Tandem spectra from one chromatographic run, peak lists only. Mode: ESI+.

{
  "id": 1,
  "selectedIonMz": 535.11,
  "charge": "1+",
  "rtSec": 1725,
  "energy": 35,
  "mz_array": [359.08],
  "intensity_array": [100.0]
}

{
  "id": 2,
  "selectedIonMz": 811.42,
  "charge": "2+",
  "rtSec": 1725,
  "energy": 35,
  "mz_array": [665.78,666.60,680.10,680.89,722.25,722.96,727.95,736.59,737.37,788.17,789.04,793.43,994.38,995.47,1065.36,1066.39,1164.43,1165.47,1166.53,1221.59,1222.55,1223.59],
  "intensity_array": [11.0,15.0,68.2,17.2,5.1,16.9,5.8,100.0,24.5,11.7,4.1,9.9,5.0,4.8,8.0,5.8,16.1,22.5,6.5,9.4,8.4,4.2]
}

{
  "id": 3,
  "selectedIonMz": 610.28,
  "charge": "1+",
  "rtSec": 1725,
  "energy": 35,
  "mz_array": [174.22,195.11,224.24,236.23,336.17,348.13,365.20,366.29,368.17,397.21,398.20,413.33,434.28,436.13,437.26,448.18,449.16,577.22,578.21,591.22,592.20],
  "intensity_array": [3.1,17.8,2.2,8.1,2.3,2.2,13.8,4.7,11.1,93.8,24.9,2.3,3.6,13.1,2.8,100.0,24.0,22.6,9.3,2.2,3.6]
}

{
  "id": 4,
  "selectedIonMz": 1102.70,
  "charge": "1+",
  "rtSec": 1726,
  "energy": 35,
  "mz_array": [339.20,485.37,486.23,487.28,504.26,505.36,514.28,607.29,608.34,633.21,647.24,648.23,665.22,666.29,746.42,875.24,892.19,893.35,971.45,1043.66,1044.47,1084.57],
  "intensity_array": [6.4,20.9,20.9,7.3,5.4,4.9,6.6,7.5,10.5,4.1,19.8,34.7,68.6,100.0,4.9,3.5,4.1,9.1,3.9,5.4,26.8,37.2]
}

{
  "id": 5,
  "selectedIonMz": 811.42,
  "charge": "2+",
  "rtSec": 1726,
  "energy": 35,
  "mz_array": [666.06,666.96,680.08,680.97,722.37,723.03,727.69,728.51,736.68,737.46,788.19,789.01,793.29,793.93,994.37,1065.42,1066.42,1164.50,1165.46,1166.48,1221.52,1222.54],
  "intensity_array": [22.7,6.5,79.4,19.9,6.9,22.4,6.5,4.7,100.0,24.5,15.0,6.0,6.7,5.8,4.6,8.3,7.6,15.6,19.0,8.6,7.5,14.6]
}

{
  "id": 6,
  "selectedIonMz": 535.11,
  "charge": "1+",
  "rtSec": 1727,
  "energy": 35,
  "mz_array": [359.13],
  "intensity_array": [100.0]
}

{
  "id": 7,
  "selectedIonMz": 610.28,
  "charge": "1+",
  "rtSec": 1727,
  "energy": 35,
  "mz_array": [174.18,195.13,224.18,236.15,336.18,337.15,365.20,366.26,368.14,369.16,397.22,398.21,413.18,434.14,436.16,437.23,448.20,449.28,577.21,578.26,591.23,592.23],
  "intensity_array": [2.3,16.7,3.0,8.5,2.9,2.3,14.8,6.2,10.2,3.0,92.6,25.2,2.7,3.4,14.5,2.5,100.0,27.2,22.0,10.2,3.3,3.1]
}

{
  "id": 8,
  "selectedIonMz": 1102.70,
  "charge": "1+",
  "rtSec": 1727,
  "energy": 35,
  "mz_array": [339.32,372.22,391.30,485.34,486.22,487.19,504.24,607.16,608.25,647.25,648.28,665.20,666.32,746.02,874.35,892.30,893.23,1043.49,1044.47,1074.39,1083.46,1084.55],
  "intensity_array": [9.7,4.6,8.6,29.8,22.7,8.3,10.4,14.0,11.6,27.3,35.1,95.3,100.0,4.5,4.2,11.1,9.8,11.9,19.2,6.3,10.0,41.1]
}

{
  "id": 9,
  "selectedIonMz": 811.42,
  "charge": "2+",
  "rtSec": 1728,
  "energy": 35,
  "mz_array": [308.22,666.07,666.98,679.76,680.48,722.64,723.58,727.63,728.43,736.56,737.40,787.70,788.48,793.16,793.96,994.32,1065.32,1066.43,1164.40,1165.47,1221.54,1222.53],
  "intensity_array": [4.5,25.3,5.4,37.3,42.5,17.7,4.9,6.4,5.3,100.0,22.4,6.7,15.0,7.5,4.3,4.7,7.0,5.4,18.4,16.2,9.4,8.3]
}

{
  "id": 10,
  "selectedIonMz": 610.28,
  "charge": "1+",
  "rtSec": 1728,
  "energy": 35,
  "mz_array": [174.17,195.15,224.21,236.24,348.19,365.23,366.23,368.13,397.22,398.26,434.29,436.14,437.18,448.18,449.18,577.21,578.24,592.23],
  "intensity_array": [3.7,16.6,3.3,7.7,2.2,11.7,4.6,10.2,94.7,21.3,3.5,13.1,2.9,100.0,23.6,22.6,9.4,2.5]
}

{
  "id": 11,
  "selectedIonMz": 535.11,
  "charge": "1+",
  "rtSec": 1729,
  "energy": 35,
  "mz_array": [359.05],
  "intensity_array": [100.0]
}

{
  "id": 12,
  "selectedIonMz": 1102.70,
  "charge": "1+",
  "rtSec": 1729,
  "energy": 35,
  "mz_array": [339.17,340.22,485.27,486.22,487.14,504.22,505.24,514.16,607.20,608.29,647.19,648.32,665.18,666.21,713.50,746.48,891.59,893.40,989.46,1044.44,1083.79,1084.67],
  "intensity_array": [8.3,4.2,20.5,20.3,7.6,5.4,7.0,4.6,10.9,14.0,16.5,31.1,79.7,100.0,6.1,4.2,5.2,4.7,6.3,25.0,4.8,47.0]
}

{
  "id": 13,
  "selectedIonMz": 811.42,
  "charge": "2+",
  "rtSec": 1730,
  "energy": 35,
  "mz_array": [308.19,666.09,666.94,680.03,680.97,722.61,723.47,727.61,736.55,737.46,788.11,788.92,793.41,994.37,1065.38,1066.42,1164.46,1165.47,1166.47,1221.46,1222.45,1223.43],
  "intensity_array": [3.3,22.3,3.5,65.6,9.7,18.2,4.0,5.8,100.0,17.6,14.6,3.5,9.5,5.9,10.2,6.3,21.1,16.0,4.3,10.3,7.6,3.6]
}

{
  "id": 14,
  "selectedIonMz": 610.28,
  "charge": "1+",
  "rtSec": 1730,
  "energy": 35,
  "mz_array": [174.18,192.16,195.17,224.18,236.10,336.23,348.24,365.19,366.19,368.21,369.20,380.21,397.18,398.26,434.21,436.11,448.21,449.16,577.23,578.36,591.23,592.22],
  "intensity_array": [3.3,2.1,18.1,2.9,8.8,2.8,2.4,12.6,5.7,10.4,2.5,2.7,100.0,22.8,2.9,14.4,96.3,22.2,24.1,7.5,2.1,3.6]
}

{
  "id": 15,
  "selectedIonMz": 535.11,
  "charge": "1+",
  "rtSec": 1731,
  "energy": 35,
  "mz_array": [359.11],
  "intensity_array": [100.0]
}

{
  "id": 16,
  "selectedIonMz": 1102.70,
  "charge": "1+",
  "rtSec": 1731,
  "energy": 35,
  "mz_array": [339.19,357.23,391.25,485.27,486.31,504.22,515.25,536.27,607.22,608.28,647.37,648.38,665.29,666.35,834.38,892.58,893.64,989.25,1043.84,1044.49,1083.60,1084.67],
  "intensity_array": [9.1,4.9,5.9,23.1,21.2,5.0,4.8,4.7,8.0,12.2,20.2,28.9,64.5,100.0,4.2,12.6,7.0,6.4,5.0,26.5,4.9,36.5]
}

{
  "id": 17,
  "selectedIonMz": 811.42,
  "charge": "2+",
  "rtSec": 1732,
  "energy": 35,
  "mz_array": [666.02,666.92,679.78,680.47,722.42,723.18,727.66,736.28,736.98,788.07,788.93,793.13,793.86,994.46,1065.39,1066.44,1164.49,1165.47,1166.45,1221.51,1222.48,1223.43],
  "intensity_array": [36.7,8.2,63.3,71.0,21.6,20.6,9.4,91.1,100.0,30.5,8.8,13.4,7.3,7.4,17.6,11.5,31.1,26.5,6.3,16.8,13.8,5.8]
}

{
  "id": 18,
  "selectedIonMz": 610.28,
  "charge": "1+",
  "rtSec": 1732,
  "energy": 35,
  "mz_array": [174.17,192.22,195.12,224.25,236.22,336.29,365.26,366.33,368.13,397.19,398.24,434.08,436.12,448.19,449.21,577.22,578.24,591.28,592.27],
  "intensity_array": [2.8,2.5,17.2,2.3,8.3,2.6,11.8,4.2,10.8,88.4,22.4,2.3,13.9,100.0,23.5,20.7,8.1,2.5,3.2]
}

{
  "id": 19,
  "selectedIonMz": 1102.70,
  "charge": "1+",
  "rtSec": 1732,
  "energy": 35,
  "mz_array": [339.13,485.36,486.28,487.18,504.14,505.28,514.20,607.30,608.39,647.31,648.40,665.21,666.26,746.40,834.37,874.30,892.25,989.51,1043.44,1044.41,1074.55,1084.58],
  "intensity_array": [8.3,15.2,19.6,8.9,4.4,5.1,3.7,9.8,9.3,23.1,27.4,75.0,100.0,3.8,3.8,4.4,7.3,6.6,6.0,21.0,4.0,43.6]
}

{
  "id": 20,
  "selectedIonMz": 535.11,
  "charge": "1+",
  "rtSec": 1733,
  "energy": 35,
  "mz_array": [359.14],
  "intensity_array": [100.0]
}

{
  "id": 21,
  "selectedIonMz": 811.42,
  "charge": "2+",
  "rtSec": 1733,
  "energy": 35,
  "mz_array": [308.19,666.08,680.04,680.87,722.58,723.47,727.72,736.58,737.43,788.06,788.82,793.07,793.94,994.44,995.39,1065.41,1066.46,1164.46,1165.41,1166.54,1221.50,1222.51],
  "intensity_array": [3.9,21.6,65.7,14.5,17.3,4.3,6.5,100.0,16.4,13.1,4.1,8.2,4.7,5.6,4.2,10.1,6.3,19.0,16.0,5.1,10.4,9.0]
}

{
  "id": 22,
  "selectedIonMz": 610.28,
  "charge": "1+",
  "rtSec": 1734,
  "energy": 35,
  "mz_array": [174.08,192.11,195.20,224.20,236.18,348.21,365.24,366.27,368.20,369.27,380.10,397.20,398.21,434.22,436.14,437.18,448.13,449.14,577.24,578.23,591.33,592.24],
  "intensity_array": [2.8,2.8,16.1,2.9,8.5,2.4,11.4,5.4,11.0,2.5,2.4,88.1,24.3,3.2,10.4,2.6,100.0,24.6,22.6,6.5,2.8,2.6]
}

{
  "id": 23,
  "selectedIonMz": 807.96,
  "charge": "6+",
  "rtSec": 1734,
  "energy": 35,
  "mz_array": [602.66,685.22,733.09,741.93,759.82,761.09,767.08,837.94,840.73,842.68,846.98,868.88,900.01,903.63,918.95,920.01,956.79,963.03,987.58,1012.77,1072.81,1120.36],
  "intensity_array": [8.3,11.0,4.9,27.3,74.1,5.4,10.1,6.8,26.6,9.1,24.0,7.5,11.7,20.8,38.8,5.8,7.7,4.9,8.2,100.0,5.2,14.3]
}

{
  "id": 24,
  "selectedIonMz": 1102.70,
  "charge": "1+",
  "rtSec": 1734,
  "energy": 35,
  "mz_array": [339.25,485.33,486.31,487.20,505.20,514.67,536.23,607.29,608.27,647.25,648.34,665.16,666.28,892.51,893.45,971.41,989.32,1043.80,1044.51,1074.39,1079.24,1084.63],
  "intensity_array": [11.7,19.1,20.3,4.0,4.9,6.0,4.1,6.0,10.1,22.4,22.0,80.4,100.0,8.7,9.0,6.5,6.3,5.4,18.7,4.2,4.5,40.3]
}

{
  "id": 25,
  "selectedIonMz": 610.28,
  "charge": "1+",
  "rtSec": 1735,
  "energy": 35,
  "mz_array": [174.19,192.17,195.12,196.12,224.22,236.21,365.17,366.21,368.13,369.30,397.17,398.28,404.15,434.29,436.09,437.15,448.23,449.19,577.21,578.22,591.29,592.18],
  "intensity_array": [3.4,2.1,16.9,2.1,2.9,9.5,14.5,5.4,12.9,3.2,95.8,23.9,2.3,3.2,14.3,2.7,100.0,20.6,21.4,8.5,2.6,3.9]
}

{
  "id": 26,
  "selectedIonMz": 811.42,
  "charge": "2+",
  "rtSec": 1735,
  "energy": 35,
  "mz_array": [666.06,666.91,680.03,680.95,722.38,723.00,728.09,736.58,737.41,788.19,788.99,792.70,793.56,994.39,995.43,1065.38,1066.46,1164.51,1165.55,1166.58,1221.38,1222.43],
  "intensity_array": [21.7,3.5,69.9,17.0,8.0,14.7,5.3,100.0,17.1,17.3,3.0,4.1,7.0,4.8,3.1,9.2,6.1,21.5,16.0,4.4,8.0,7.4]
}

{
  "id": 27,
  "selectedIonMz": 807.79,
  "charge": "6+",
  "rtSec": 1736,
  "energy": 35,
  "mz_array": [628.86,676.38,685.41,733.04,742.03,759.72,767.05,787.82,790.47,837.74,840.47,842.63,846.83,847.49,900.03,903.26,903.98,918.96,987.83,1012.67,1120.51,1482.48],
  "intensity_array": [7.0,6.0,18.9,11.1,23.3,67.1,10.7,6.7,7.7,7.1,27.1,7.3,16.1,6.7,13.7,30.1,12.1,51.9,6.6,100.0,14.8,5.7]
}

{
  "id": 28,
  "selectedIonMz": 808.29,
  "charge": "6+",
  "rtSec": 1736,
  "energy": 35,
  "mz_array": [602.68,685.15,685.95,696.50,733.26,741.95,759.99,767.46,837.97,840.86,847.06,848.13,869.03,900.06,903.62,904.55,919.18,956.95,987.58,1012.89,1120.49,1121.14],
  "intensity_array": [5.9,13.1,8.5,6.5,7.0,29.2,85.4,12.8,6.2,29.0,26.5,5.9,5.4,14.5,32.3,5.8,50.9,7.1,6.5,100.0,12.8,8.9]
}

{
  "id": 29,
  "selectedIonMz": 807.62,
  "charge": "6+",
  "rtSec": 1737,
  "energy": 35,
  "mz_array": [602.55,676.22,685.44,732.69,741.92,759.92,767.21,790.35,838.09,840.66,847.03,848.05,869.09,900.04,903.47,918.98,963.19,987.51,1012.23,1013.06,1076.58,1120.44],
  "intensity_array": [6.6,4.7,14.7,4.0,32.9,80.7,7.6,4.9,6.9,31.6,29.4,8.0,5.7,23.0,27.0,46.1,5.0,4.3,7.5,100.0,4.7,21.3]
}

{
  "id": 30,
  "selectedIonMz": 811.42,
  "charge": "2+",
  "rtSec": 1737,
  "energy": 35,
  "mz_array": [308.32,666.03,666.95,679.71,680.42,722.69,723.63,727.75,736.55,737.44,788.07,788.99,792.72,793.45,994.34,1065.38,1066.40,1164.47,1165.38,1166.40,1221.47,1222.51],
  "intensity_array": [3.0,19.9,3.8,33.1,33.8,14.6,3.2,7.2,100.0,14.9,12.6,4.5,3.0,5.6,4.7,8.0,6.6,17.1,13.0,4.1,10.2,7.8]
}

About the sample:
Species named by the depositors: Spinacia oleracea
MS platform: LTQ-FT (Thermo Fisher Scientific)
Run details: organism: Spinacia oleracea; tissue: leaf; cultivar: Nihon; treatment: normal film
